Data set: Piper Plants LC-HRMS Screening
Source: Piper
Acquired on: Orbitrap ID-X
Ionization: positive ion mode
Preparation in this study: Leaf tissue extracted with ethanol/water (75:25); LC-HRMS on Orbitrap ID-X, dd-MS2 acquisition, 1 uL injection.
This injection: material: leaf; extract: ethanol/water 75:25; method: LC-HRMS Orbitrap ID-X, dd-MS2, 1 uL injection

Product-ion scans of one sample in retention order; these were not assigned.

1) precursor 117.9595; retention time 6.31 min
59.073,652|58.065,1000

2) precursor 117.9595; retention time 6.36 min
76.933,22|59.073,637|58.065,1000

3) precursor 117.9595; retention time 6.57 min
59.073,630|58.065,1000

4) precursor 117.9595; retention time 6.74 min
76.933,21|59.073,644|58.065,1000

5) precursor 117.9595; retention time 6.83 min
76.933,23|59.073,654|58.065,1000

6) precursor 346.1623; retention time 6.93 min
168.099,472|167.097,774|167.060,316|166.094,1000|166.058,287|165.091,669|139.065,397|138.063,532|137.060,531|134.068,330

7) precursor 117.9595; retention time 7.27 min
59.073,620|58.065,1000

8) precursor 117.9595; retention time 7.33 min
76.933,24|59.073,620|58.065,1000

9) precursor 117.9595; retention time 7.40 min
76.933,23|59.073,646|58.065,1000

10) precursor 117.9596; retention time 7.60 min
76.933,24|59.073,642|58.065,1000

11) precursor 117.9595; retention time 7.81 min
59.073,640|58.065,1000

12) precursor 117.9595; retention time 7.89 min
76.933,22|59.073,624|58.065,1000

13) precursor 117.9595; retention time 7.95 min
59.073,619|58.065,1000

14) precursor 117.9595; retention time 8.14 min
76.933,20|59.073,639|58.065,1000

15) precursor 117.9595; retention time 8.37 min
76.933,20|59.073,637|58.065,1000

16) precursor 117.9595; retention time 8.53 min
59.073,618|58.065,1000

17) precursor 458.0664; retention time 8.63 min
281.982,141|240.979,73|237.992,104|236.984,50|222.968,418|219.982,82|163.075,1000|135.044,161|133.065,125|105.070,85

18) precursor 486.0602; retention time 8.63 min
309.978,77|276.980,69|264.980,66|240.980,120|237.993,154|222.969,113|163.075,1000|135.044,164|133.065,116|105.070,78

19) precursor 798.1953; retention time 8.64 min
458.067,261|440.052,110|400.060,252|382.049,117|293.983,103|281.983,524|264.980,104|237.992,130|222.970,137|163.075,1000

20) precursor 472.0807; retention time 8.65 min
249.991,139|237.992,128|236.985,141|222.969,178|219.982,86|163.075,1000|135.044,121|133.065,115|105.070,90|105.033,111

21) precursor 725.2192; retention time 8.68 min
385.099,1000|385.037,58|363.128,991|363.073,62|363.048,37|325.076,234|303.093,38|139.041,24|105.036,182|105.027,24

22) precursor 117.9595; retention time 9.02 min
95.049,27|76.933,22|59.073,604|58.065,1000

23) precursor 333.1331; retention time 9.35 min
238.139,40|151.076,141|137.837,48|123.045,349|105.034,1000|95.049,232|85.009,39|84.117,34

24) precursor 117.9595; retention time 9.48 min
76.933,22|59.073,620|58.065,1000

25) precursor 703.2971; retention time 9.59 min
674.269,1000|659.262,138|658.274,83|657.266,143|631.250,321|629.237,53|573.208,146|555.197,347|497.190,65|445.195,118

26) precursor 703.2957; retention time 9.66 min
685.298,689|659.280,118|658.274,807|657.267,1000|633.265,104|630.244,211|629.236,97|557.213,118|556.205,176|497.191,229

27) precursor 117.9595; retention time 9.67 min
76.933,25|59.073,632|58.065,1000

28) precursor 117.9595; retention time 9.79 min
95.049,34|76.933,22|59.073,618|58.065,1000

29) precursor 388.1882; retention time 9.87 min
219.103,82|206.132,119|194.095,314|191.108,193|183.067,872|179.072,1000|175.113,89|155.071,298|140.048,76|123.045,292

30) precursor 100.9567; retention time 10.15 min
60.044,499|59.060,1000|58.029,115|55.054,117

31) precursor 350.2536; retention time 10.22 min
171.121,370|143.089,424|135.084,217|135.044,89|133.105,1000|115.094,828|109.032,147|105.073,505|91.021,160|87.063,211

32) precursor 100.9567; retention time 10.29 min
60.044,370|59.060,1000|59.032,54|58.029,72

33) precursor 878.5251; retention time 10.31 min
816.488,96|698.461,63|654.564,32|654.435,1000|532.397,36|394.222,74|376.211,54|335.258,265|320.186,27|302.175,124

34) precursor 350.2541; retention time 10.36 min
171.121,366|143.090,526|135.085,172|133.105,1000|115.094,941|109.032,194|107.052,61|105.074,536|91.021,180|87.063,278

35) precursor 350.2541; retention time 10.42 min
171.120,326|143.089,428|135.083,206|133.104,1000|115.094,873|109.031,202|107.052,69|105.073,381|91.021,153|87.062,215

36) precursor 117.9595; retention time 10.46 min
59.073,630|58.065,1000

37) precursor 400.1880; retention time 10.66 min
331.154,381|328.131,419|313.108,302|206.094,519|194.094,365|191.070,1000|181.086,256|179.070,761|163.075,589|151.075,237

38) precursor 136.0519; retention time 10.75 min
136.051,36|126.955,35|121.088,85|95.049,24|94.965,28|91.054,51|79.054,36|78.046,51|67.054,22|53.939,1000

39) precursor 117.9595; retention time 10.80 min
95.049,20|76.933,25|59.073,633|58.065,1000

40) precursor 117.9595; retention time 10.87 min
95.049,25|59.073,625|58.065,1000

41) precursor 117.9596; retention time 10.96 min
95.049,23|76.933,26|59.073,628|58.065,1000

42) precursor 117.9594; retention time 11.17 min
95.049,49|76.933,41|59.073,605|58.065,1000

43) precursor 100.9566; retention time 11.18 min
60.044,277|59.060,1000|59.032,37

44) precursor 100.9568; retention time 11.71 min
60.044,283|59.060,1000|58.029,35|55.054,56

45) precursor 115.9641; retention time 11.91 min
95.049,30|76.933,28|59.073,597|58.065,1000

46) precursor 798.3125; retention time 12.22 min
649.264,117|617.242,57|589.243,1000|571.192,32|561.238,97|543.201,132|529.187,63|515.209,57|501.192,244|208.977,25

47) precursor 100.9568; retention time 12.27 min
60.044,229|59.060,1000|58.029,43|55.054,30

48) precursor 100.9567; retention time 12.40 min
60.044,236|59.060,1000|59.032,25|58.029,27

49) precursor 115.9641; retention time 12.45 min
95.050,59|76.934,27|59.073,643|58.066,1000

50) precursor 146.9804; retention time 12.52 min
123.964,70|105.954,116|79.054,35|64.927,1000

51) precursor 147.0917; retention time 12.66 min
147.092,107|123.964,67|105.954,125|79.054,31|64.927,1000

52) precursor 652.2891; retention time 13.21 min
652.287,329|637.263,153|623.285,241|609.268,149|577.243,309|563.261,145|551.228,408|549.248,160|491.207,1000|463.213,93

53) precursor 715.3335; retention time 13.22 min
655.323,398|637.313,820|609.281,212|581.284,462|563.274,252|554.297,229|539.273,427|535.278,177|339.176,1000|267.153,200

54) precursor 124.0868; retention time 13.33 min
124.088,1000|83.061,247|80.050,37|79.054,54|64.927,43

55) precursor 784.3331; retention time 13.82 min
784.335,174|677.260,217|617.241,201|575.267,375|458.210,113|311.103,141|293.093,188|281.093,153|251.118,113|184.073,1000

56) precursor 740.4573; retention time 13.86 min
335.266,1000|283.161,971|261.227,286|163.115,521|145.104,368|135.120,362|121.104,284|109.103,265|95.087,564|93.072,362

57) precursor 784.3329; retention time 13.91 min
635.285,124|603.258,77|575.264,1000|547.240,45|534.226,24|529.223,53|515.207,32|487.212,54|412.165,29|184.073,135

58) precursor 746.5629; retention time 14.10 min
177.116,38|133.089,449|131.072,23|95.087,24|89.061,1000|89.054,145|87.046,130

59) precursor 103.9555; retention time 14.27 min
62.929,1000|60.081,615|58.065,405

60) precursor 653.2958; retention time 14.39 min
635.285,70|620.295,379|575.265,1000|560.275,98|547.237,167|533.251,60|529.224,99|487.214,77|460.225,181|450.205,69

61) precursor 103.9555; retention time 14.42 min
69.898,55|62.929,1000|60.081,548|58.065,418

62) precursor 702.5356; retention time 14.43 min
184.076,1000|184.056,51|184.048,31|177.115,39|133.088,327|95.087,33|89.061,708|87.045,72|86.097,66|81.071,32

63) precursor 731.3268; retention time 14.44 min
653.306,222|612.305,295|584.308,343|583.300,676|581.251,193|565.253,190|526.299,368|525.294,1000|457.243,193|424.234,193

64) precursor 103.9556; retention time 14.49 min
62.929,1000|60.081,541|58.065,284|56.049,56

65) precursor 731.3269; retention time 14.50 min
653.309,226|612.303,313|584.310,284|583.301,661|581.251,201|565.255,267|554.291,230|526.299,297|525.294,1000|424.232,262

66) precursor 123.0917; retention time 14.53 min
123.091,1000|108.076,25|82.065,318|81.070,83|80.057,70|80.049,33|79.054,66|67.054,51|67.041,56|55.054,51

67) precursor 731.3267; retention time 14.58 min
713.329,234|653.309,244|612.304,415|583.301,797|565.254,238|554.291,333|552.280,234|526.298,365|525.295,1000|424.232,230

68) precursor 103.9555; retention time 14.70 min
62.929,1000|60.081,786|58.065,398

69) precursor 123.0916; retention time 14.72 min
123.091,1000|82.065,309|81.070,64|80.057,60|80.049,33|79.054,64|67.054,39|67.041,50|65.038,32|55.054,57

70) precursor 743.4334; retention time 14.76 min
600.519,52|519.301,1000|465.217,783|335.264,92|247.134,116|195.006,67|121.103,54|109.103,56|95.087,99|93.071,64

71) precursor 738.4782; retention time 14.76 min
541.398,371|335.263,1000|281.180,502|207.141,283|171.119,494|161.135,267|147.119,567|95.087,354|93.071,551|91.055,289

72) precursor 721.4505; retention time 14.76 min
335.263,1000|281.180,562|171.120,604|149.000,416|147.119,838|107.087,441|105.071,488|95.087,688|93.071,933|91.055,596

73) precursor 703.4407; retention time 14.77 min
644.290,224|615.251,192|572.268,194|571.263,188|514.187,130|133.088,417|95.087,209|93.071,158|89.061,1000|81.071,232

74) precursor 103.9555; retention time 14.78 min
62.929,1000|60.081,860|58.065,433

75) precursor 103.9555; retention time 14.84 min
62.929,1000|60.081,750|58.065,410

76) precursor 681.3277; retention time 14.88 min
649.302,371|634.277,113|621.278,148|620.263,217|605.241,1000|603.262,166|581.314,111|446.244,124|438.183,93|424.167,100

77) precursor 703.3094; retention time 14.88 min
703.317,106|671.295,167|643.263,158|642.255,230|627.228,87|134.091,91|133.088,438|90.064,87|89.061,1000|87.045,101

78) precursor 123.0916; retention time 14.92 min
123.091,1000|108.068,25|82.065,302|81.070,62|80.057,52|80.049,27|79.054,59|67.054,39|67.041,53|55.054,65

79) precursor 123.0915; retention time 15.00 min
123.091,1000|108.068,26|82.065,303|81.070,56|80.057,55|80.049,37|79.054,51|67.054,39|67.041,53|55.054,58

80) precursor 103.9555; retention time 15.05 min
62.929,1000|60.081,835|58.065,408|56.050,60

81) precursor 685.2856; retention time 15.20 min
581.275,239|554.287,280|553.278,277|539.264,236|538.256,144|526.290,197|525.281,102|512.277,1000|511.268,285|510.262,225

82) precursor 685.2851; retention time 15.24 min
581.275,240|554.288,315|553.279,287|539.265,219|538.257,167|526.290,218|525.282,117|512.278,1000|511.269,288|510.263,233

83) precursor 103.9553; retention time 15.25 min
75.915,53|62.929,1000|60.081,868|58.065,438

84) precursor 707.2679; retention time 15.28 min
635.293,313|603.268,718|588.241,178|587.272,239|576.280,240|575.273,1000|561.256,166|560.251,155|559.276,203|501.234,167

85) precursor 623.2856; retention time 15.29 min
596.292,68|564.272,1000|536.263,65|476.220,58|310.312,112|300.724,53|296.294,68|282.281,60|232.003,57|140.017,60

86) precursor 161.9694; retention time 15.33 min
147.104,311|147.088,402|146.096,348|127.018,866|73.028,1000

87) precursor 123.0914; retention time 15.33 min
123.091,1000|108.068,28|82.065,308|81.070,73|80.057,58|80.049,32|79.054,64|67.054,41|67.041,38|55.054,76

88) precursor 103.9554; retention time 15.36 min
62.929,1000|60.081,861|59.073,78|58.065,414

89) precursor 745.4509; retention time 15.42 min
745.462,716|602.532,83|521.317,594|465.217,1000|337.279,67|247.134,72|195.006,157|109.103,70|95.087,133|93.071,58

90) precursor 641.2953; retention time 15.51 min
599.285,1000|598.277,302|597.305,90|555.296,293|538.251,178|512.275,87|511.268,143|440.221,104|424.222,241|423.217,95

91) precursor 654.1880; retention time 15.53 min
594.167,1000|566.247,430|565.244,59|537.169,90|522.256,29|522.144,88|521.135,333|520.131,59|504.244,39|494.151,606

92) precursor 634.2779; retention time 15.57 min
634.278,106|619.254,104|602.253,170|575.266,1000|574.260,127|547.232,110|533.220,866|475.214,157|474.208,151|473.198,815

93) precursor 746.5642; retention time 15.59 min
575.512,506|313.280,164|195.006,488|183.045,233|133.088,588|123.119,181|109.103,409|95.087,682|89.061,1000|83.087,210

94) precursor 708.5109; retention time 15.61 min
607.400,82|551.337,399|495.273,1000|495.189,38|439.211,275|383.146,43

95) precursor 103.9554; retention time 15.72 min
62.929,1000|60.081,972|59.073,46|58.065,376

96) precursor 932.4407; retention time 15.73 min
557.185,388|511.225,484|493.214,274|439.108,224|433.178,270|393.147,899|361.060,221|215.047,176|119.085,1000|117.010,240

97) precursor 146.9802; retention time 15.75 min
123.964,64|105.954,132|79.054,38|64.927,1000

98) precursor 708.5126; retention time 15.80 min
607.401,59|551.338,370|495.274,1000|495.189,36|495.150,27|439.211,211|383.147,52

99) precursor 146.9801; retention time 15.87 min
123.964,65|105.954,129|79.054,37|64.927,1000

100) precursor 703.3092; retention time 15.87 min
659.294,279|658.286,531|657.278,1000|629.271,93|575.276,130|557.225,164|133.088,277|90.064,74|89.061,543|81.071,74
